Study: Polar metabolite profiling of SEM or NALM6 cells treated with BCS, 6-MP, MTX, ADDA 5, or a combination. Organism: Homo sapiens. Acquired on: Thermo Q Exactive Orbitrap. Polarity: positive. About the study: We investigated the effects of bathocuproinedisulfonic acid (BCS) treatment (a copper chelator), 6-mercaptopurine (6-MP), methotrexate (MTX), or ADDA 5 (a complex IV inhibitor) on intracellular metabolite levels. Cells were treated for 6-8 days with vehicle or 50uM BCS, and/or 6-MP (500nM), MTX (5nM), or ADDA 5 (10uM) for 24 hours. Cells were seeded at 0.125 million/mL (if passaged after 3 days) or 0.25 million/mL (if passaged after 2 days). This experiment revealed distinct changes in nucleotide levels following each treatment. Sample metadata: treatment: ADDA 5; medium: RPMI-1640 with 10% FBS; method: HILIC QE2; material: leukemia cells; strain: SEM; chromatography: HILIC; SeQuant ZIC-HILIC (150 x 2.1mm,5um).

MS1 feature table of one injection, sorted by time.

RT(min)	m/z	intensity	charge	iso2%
3.64	229.119	5.0e5	-	-
3.64	123.092	3.0e5	-	-
3.64	114.068	2.8e5	-	-
3.64	187.098	2.3e5	-	-
3.64	200.093	2.0e5	-	-
3.67	434.101	2.6e5	-	-
3.67	733.555	2.5e5	-	-
3.67	269.046	2.1e5	-	-
3.67	124.101	1.8e5	-	-
3.67	433.331	1.5e5	-	-
3.69	260.113	9.1e5	-	-
3.69	131.034	6.5e5	-	-
3.69	135.081	2.2e5	-	-
3.69	121.040	1.6e5	-	-
3.69	285.094	1.6e5	-	-
3.72	174.088	2.1e5	-	-
3.72	703.573	2.1e5	-	-
3.72	905.892	1.8e5	-	-
3.72	102.091	1.6e5	-	-
3.77	195.135	1.6e5	-	-
3.79	168.066	8.8e5	-	-
3.79	279.058	5.8e5	-	-
3.79	162.076	3.8e5	-	-
3.79	257.113	1.6e5	-	-
3.81	174.076	9.6e5	-	-
3.81	873.921	7.4e5	1	47
3.81	135.102	7.2e5	-	-
3.81	315.118	4.6e5	-	-
3.81	446.010	4.2e5	-	-
3.81	452.928	3.9e5	-	-
3.81	412.936	3.4e5	-	-
3.81	846.903	3.1e5	-	-
3.81	366.075	2.4e5	-	-
3.81	166.117	2.2e5	-	-
3.84	115.050	1.5e6	-	-
3.84	87.055	1.4e6	-	-
3.84	272.999	3.1e5	-	-
3.84	513.020	2.9e5	-	-
3.84	179.064	2.4e5	-	-
3.84	143.101	2.1e5	-	-
3.84	97.040	2.1e5	-	-
3.84	166.061	2.0e5	-	-
3.84	112.095	1.8e5	-	-
3.84	126.074	1.8e5	-	-
3.84	272.088	1.5e5	-	-
3.86	86.084	5.3e5	-	-
3.86	466.907	3.7e5	-	-
3.86	449.968	2.9e5	-	-
3.86	269.076	2.9e5	-	-
3.86	226.119	2.4e5	-	-
3.86	255.098	2.4e5	-	-
3.86	260.076	2.3e5	-	-
3.86	166.050	2.3e5	-	-
3.86	470.032	2.0e5	-	-
3.86	239.139	1.9e5	-	-
3.86	253.082	1.8e5	-	-
3.89	344.117	1.6e6	-	-
3.89	335.106	1.2e6	1	-
3.89	271.092	1.1e6	-	-
3.89	243.097	9.8e5	-	-
3.89	165.077	9.6e5	-	-
3.89	478.953	9.2e5	-	-
3.89	196.061	8.8e5	-	-
3.89	153.066	8.6e5	-	-
3.89	479.945	8.1e5	-	-
3.89	212.055	7.5e5	-	-
3.89	142.061	7.4e5	-	-
3.89	133.076	6.8e5	-	-
3.89	168.077	6.1e5	-	-
3.89	182.093	6.1e5	-	-
3.89	97.064	5.6e5	-	-
3.89	324.017	5.1e5	-	-
3.89	342.027	4.4e5	-	-
3.89	205.108	4.1e5	-	-
3.89	451.936	3.9e5	-	-
3.89	140.034	3.6e5	-	-
3.89	180.077	3.5e5	-	-
3.89	172.108	3.5e5	-	-
3.89	177.077	3.3e5	-	-
3.89	207.088	3.3e5	-	-
3.89	225.098	3.2e5	-	-
3.89	234.098	3.1e5	-	-
3.89	223.119	3.0e5	-	-
3.89	151.062	3.0e5	-	-
3.89	287.124	2.9e5	-	-
3.89	259.130	2.8e5	-	-
3.89	306.006	2.7e5	-	-
3.89	176.082	2.6e5	-	-
3.89	474.010	2.5e5	-	-
3.89	278.113	2.3e5	-	-
3.89	263.125	2.3e5	-	-
3.89	221.103	2.1e5	-	-
3.89	170.096	2.1e5	-	-
3.89	250.130	1.9e5	-	-
3.89	128.090	1.9e5	-	-
3.89	341.037	1.9e5	-	-
3.89	144.085	1.9e5	-	-
3.89	221.115	1.8e5	-	-
3.89	201.098	1.6e5	-	-
3.89	150.128	1.5e5	-	-
3.91	139.074	1.5e6	-	-
3.91	98.048	1.0e6	-	-
3.91	99.068	6.0e5	-	-
3.91	98.068	4.1e5	-	-
3.91	111.075	2.0e5	-	-
3.91	70.065	1.5e5	-	-
3.96	214.071	1.2e6	-	-
3.96	230.066	8.8e5	-	-
3.96	216.106	8.1e5	-	-
3.96	214.090	5.9e5	-	-
3.96	246.061	5.3e5	-	-
3.96	252.108	2.8e5	-	-
3.96	174.103	2.5e5	-	-
3.96	298.103	2.2e5	-	-
3.96	240.069	2.0e5	-	-
3.96	128.071	1.6e5	-	-
3.96	124.103	1.5e5	-	-
3.96	151.050	1.5e5	-	-
3.98	229.082	3.0e5	-	-
4.03	293.076	2.0e5	-	-
4.06	151.087	1.1e6	-	-
4.06	139.050	9.1e5	-	-
4.06	154.050	6.3e5	-	-
4.06	257.090	5.1e5	-	-
4.06	345.118	2.6e5	-	-
4.06	270.097	2.0e5	-	-
4.06	234.087	1.6e5	-	-
4.08	99.079	1.7e6	-	-
4.08	76.039	1.5e6	-	-
4.08	82.053	1.5e6	-	-
4.08	107.060	1.2e6	-	-
4.08	96.056	5.5e5	-	-
4.08	72.068	5.2e5	-	-
4.08	139.988	2.3e5	-	-
4.08	213.160	2.2e5	-	-
4.08	98.068	2.2e5	-	-
4.08	71.060	2.2e5	-	-
4.08	133.079	2.0e5	-	-
4.08	97.040	1.6e5	-	-
4.08	238.082	1.6e5	-	-
4.08	483.044	1.6e5	-	-
4.08	169.145	1.5e5	-	-
4.10	124.083	1.5e6	-	-
4.10	411.944	3.3e5	-	-
4.10	108.068	2.4e5	-	-
4.10	72.044	2.3e5	-	-
4.10	124.096	2.3e5	-	-
4.10	109.063	1.8e5	-	-
4.13	184.072	7.7e5	-	-
4.13	341.098	7.4e5	-	-
4.13	225.069	6.7e5	-	-
4.13	150.066	3.8e5	-	-
4.13	428.950	2.4e5	-	-
4.13	193.072	2.3e5	-	-
4.13	280.075	1.8e5	-	-
4.13	187.098	1.7e5	-	-
4.13	217.108	1.5e5	-	-
4.15	86.072	2.2e5	-	-
4.22	433.331	1.6e5	-	-
4.25	157.097	9.6e5	-	-
4.25	86.060	6.5e5	-	-
4.25	184.108	4.7e5	-	-
4.25	209.103	4.5e5	-	-
4.25	237.087	3.6e5	-	-
4.25	171.088	3.5e5	-	-
4.25	164.055	2.0e5	-	-
4.25	199.083	1.9e5	-	-
4.25	154.074	1.5e5	-	-
4.27	115.087	1.3e6	-	-
4.27	225.069	1.3e6	-	-
4.27	102.066	1.0e6	-	-
4.27	259.081	9.8e5	-	-
4.27	170.093	8.8e5	-	-
4.27	74.096	8.8e5	-	-
4.27	131.082	8.2e5	-	-
4.27	337.031	7.3e5	-	-
4.27	193.109	6.9e5	-	-
4.27	89.071	6.8e5	-	-
4.27	257.062	6.6e5	-	-
4.27	141.077	6.0e5	-	-
4.27	129.102	6.0e5	-	-
4.27	257.065	5.5e5	-	-
4.27	117.102	5.4e5	-	-
4.27	145.097	5.2e5	-	-
4.27	100.051	5.1e5	-	-
4.27	215.066	4.7e5	-	-
4.27	191.093	4.6e5	-	-
4.27	286.065	4.1e5	-	-
4.27	127.050	4.0e5	-	-
4.27	113.090	3.9e5	-	-
4.27	205.109	3.6e5	-	-
4.27	146.093	3.6e5	-	-
4.27	112.039	3.2e5	-	-
4.27	186.087	3.2e5	-	-
4.27	155.045	3.1e5	-	-
4.27	160.072	2.7e5	-	-
4.27	141.102	2.6e5	-	-
4.27	257.059	2.5e5	-	-
4.27	180.113	2.5e5	-	-
4.27	174.089	2.5e5	-	-
4.27	341.037	2.4e5	-	-
4.27	253.104	2.3e5	-	-
4.27	257.095	2.3e5	-	-
4.27	295.049	2.3e5	-	-
4.27	146.045	2.3e5	-	-
4.27	232.119	2.2e5	-	-
4.27	211.054	2.1e5	-	-
4.27	214.119	2.1e5	-	-
4.27	133.061	1.8e5	-	-
4.27	250.130	1.8e5	-	-
4.27	221.103	1.8e5	-	-
4.27	181.061	1.8e5	-	-
4.27	143.093	1.8e5	-	-
4.27	98.060	1.7e5	-	-
4.27	369.092	1.6e5	-	-
4.27	367.005	1.6e5	-	-
4.27	110.060	1.5e5	-	-
4.27	351.010	1.5e5	-	-
4.30	76.039	1.5e6	-	-
4.30	74.060	1.4e6	-	-
4.30	99.068	4.6e5	-	-
4.30	171.124	1.8e5	-	-
4.32	124.064	5.3e5	-	-
4.32	841.948	4.8e5	-	-
4.32	815.935	4.8e5	1	-
4.32	285.054	4.4e5	-	-
4.32	268.093	3.6e5	-	-
4.32	303.071	2.5e5	-	-
4.32	276.071	2.2e5	-	-
4.32	428.951	2.2e5	-	-
4.32	250.092	1.8e5	-	-
4.32	421.334	1.5e5	-	-
4.32	377.166	1.5e5	-	-
4.34	187.071	2.2e5	-	-
4.39	125.093	2.4e5	-	-
4.39	135.080	2.0e5	-	-
4.42	258.074	5.5e5	-	-
4.42	217.082	3.6e5	-	-
4.42	286.103	2.3e5	-	-
4.44	199.071	3.6e5	-	-
4.44	483.044	2.2e5	-	-
4.44	136.112	1.5e5	-	-
4.46	192.124	1.1e6	-	-
4.46	109.076	7.5e5	-	-
4.46	319.020	5.9e5	-	-
4.46	180.124	4.3e5	-	-
4.46	90.055	3.7e5	-	-
4.46	286.092	3.5e5	-	-
4.46	224.114	2.8e5	-	-
4.46	86.073	2.8e5	-	-
4.46	266.023	2.5e5	-	-
4.46	190.050	2.2e5	-	-
4.46	233.151	2.0e5	-	-
4.46	182.104	1.9e5	-	-
4.46	163.050	1.7e5	-	-
4.46	281.099	1.7e5	-	-
4.49	115.050	1.7e6	-	-
4.49	100.063	1.5e6	-	-
4.49	76.039	1.5e6	-	-
4.49	112.051	1.3e6	-	-
4.49	100.087	9.7e5	-	-
4.49	96.068	4.9e5	-	-
4.49	99.068	4.7e5	-	-
4.49	121.064	4.6e5	-	-
4.49	124.096	2.2e5	-	-
4.49	88.022	1.9e5	-	-
4.49	108.068	1.8e5	-	-
4.49	460.203	1.6e5	-	-
4.49	124.022	1.5e5	-	-
4.51	99.079	1.7e6	-	-
4.51	139.074	1.5e6	-	-
4.51	97.063	5.7e5	-	-
4.51	72.068	4.6e5	-	-
4.51	252.098	2.5e5	-	-
4.51	124.102	2.4e5	-	-
4.51	89.997	1.9e5	-	-
4.51	162.090	1.7e5	-	-
4.51	128.034	1.6e5	-	-
4.54	418.961	1.4e6	-	-
4.54	814.933	1.1e6	-	-
4.54	156.066	6.1e5	-	-
4.54	259.092	2.8e5	-	-
4.54	127.039	2.0e5	-	-
4.54	193.061	1.6e5	-	-
4.54	234.087	1.5e5	-	-
4.56	241.155	2.5e5	-	-
4.56	221.121	2.2e5	-	-
4.56	135.080	2.1e5	-	-
4.56	146.081	1.7e5	-	-
4.56	190.098	1.7e5	-	-
4.56	420.957	1.7e5	-	-
4.56	272.076	1.7e5	-	-
4.56	474.009	1.6e5	-	-
4.56	140.017	1.5e5	-	-
4.59	181.991	3.9e5	-	-
4.59	124.098	1.5e5	-	-
4.61	181.072	2.4e5	-	-
4.61	362.080	2.1e5	-	-
4.61	396.979	1.9e5	-	-
4.61	205.108	1.9e5	-	-
4.61	127.061	1.7e5	-	-
4.61	71.060	1.7e5	-	-
4.61	210.099	1.6e5	-	-
4.61	459.975	1.5e5	-	-
4.63	98.075	3.2e5	-	-
4.63	108.044	1.6e5	-	-
4.66	298.103	2.0e5	-	-
4.66	119.060	1.9e5	-	-
4.66	295.049	1.9e5	-	-
4.66	150.128	1.8e5	-	-
4.66	151.050	1.5e5	-	-
4.68	245.113	4.7e5	-	-
4.68	419.964	2.5e5	-	-
4.68	385.069	2.2e5	-	-
4.68	446.112	2.1e5	-	-
4.68	353.116	1.8e5	-	-
4.71	287.087	1.5e6	-	-
4.71	192.087	1.1e6	-	-
4.71	278.087	6.9e5	-	-
4.71	158.045	5.4e5	-	-
4.71	438.060	4.6e5	-	-
4.71	576.004	2.8e5	-	-
4.71	213.160	1.8e5	-	-
4.73	495.027	2.0e5	-	-
4.75	452.021	1.3e6	1	-
4.75	791.966	1.1e6	1	27
4.75	479.032	6.7e5	-	-
4.75	518.044	5.5e5	1	-
4.75	287.015	5.3e5	-	-
4.75	520.059	3.0e5	-	-
4.75	493.048	2.5e5	-	-
4.75	395.995	2.1e5	-	-
4.75	483.044	1.6e5	-	-
4.78	230.113	1.1e6	-	-
4.78	180.066	9.5e5	-	-
4.78	225.069	9.2e5	-	-
4.78	243.061	4.5e5	-	-
4.78	413.983	3.7e5	-	-
4.78	178.098	2.3e5	-	-
4.78	209.092	2.1e5	-	-
4.78	191.082	1.6e5	-	-
4.80	212.103	4.2e5	-	-
4.80	380.964	3.1e5	-	-
4.80	288.090	2.1e5	-	-
4.80	494.044	1.9e5	-	-
4.80	477.017	1.6e5	-	-
4.83	139.061	1.8e5	-	-
4.83	124.022	1.5e5	-	-
4.85	179.027	2.1e5	-	-
4.85	112.095	1.5e5	-	-
4.87	172.106	1.2e6	-	-
4.87	422.011	2.2e5	-	-
4.90	220.118	1.7e6	-	-
4.90	175.110	1.1e6	-	-
4.90	184.061	7.7e5	-	-
4.90	244.190	1.6e5	-	-
4.92	144.982	4.1e5	-	-
4.92	366.242	3.5e5	-	-
4.92	187.180	3.0e5	-	-
4.92	97.040	1.7e5	-	-
4.92	460.203	1.7e5	-	-
4.92	272.087	1.7e5	-	-
4.95	73.076	1.0e6	-	-
4.95	128.101	9.9e5	-	-
4.95	111.081	6.0e5	-	-
4.95	86.060	4.0e5	-	-
4.95	124.094	3.9e5	-	-
4.95	297.065	1.6e5	-	-
4.95	242.067	1.6e5	-	-
4.97	200.103	1.6e5	-	-
4.97	100.076	1.6e5	-	-
4.99	244.081	3.2e5	-	-
4.99	85.078	2.0e5	-	-
4.99	494.044	1.9e5	-	-
5.02	124.064	6.9e5	-	-
5.02	118.065	3.8e5	-	-
5.02	122.060	3.2e5	-	-
5.02	298.049	2.7e5	-	-
5.02	273.119	2.6e5	-	-
5.04	76.039	1.7e6	-	-
5.04	124.051	1.2e6	-	-
5.04	183.077	9.8e5	-	-
5.04	194.140	5.3e5	-	-
5.04	207.124	3.0e5	-	-
5.04	267.043	2.6e5	-	-
5.04	247.130	2.4e5	-	-
5.04	232.119	2.3e5	-	-
5.04	212.114	2.1e5	-	-
5.04	235.130	2.0e5	-	-
5.04	190.098	1.9e5	-	-
5.04	133.061	1.7e5	-	-
5.04	182.045	1.7e5	-	-
5.04	151.061	1.6e5	-	-
5.04	270.090	1.5e5	-	-
5.07	414.034	4.4e5	-	-
5.07	89.997	4.3e5	-	-
5.07	544.033	4.2e5	-	-
5.07	216.087	3.6e5	-	-
5.07	291.118	1.7e5	-	-
5.07	173.038	1.5e5	-	-
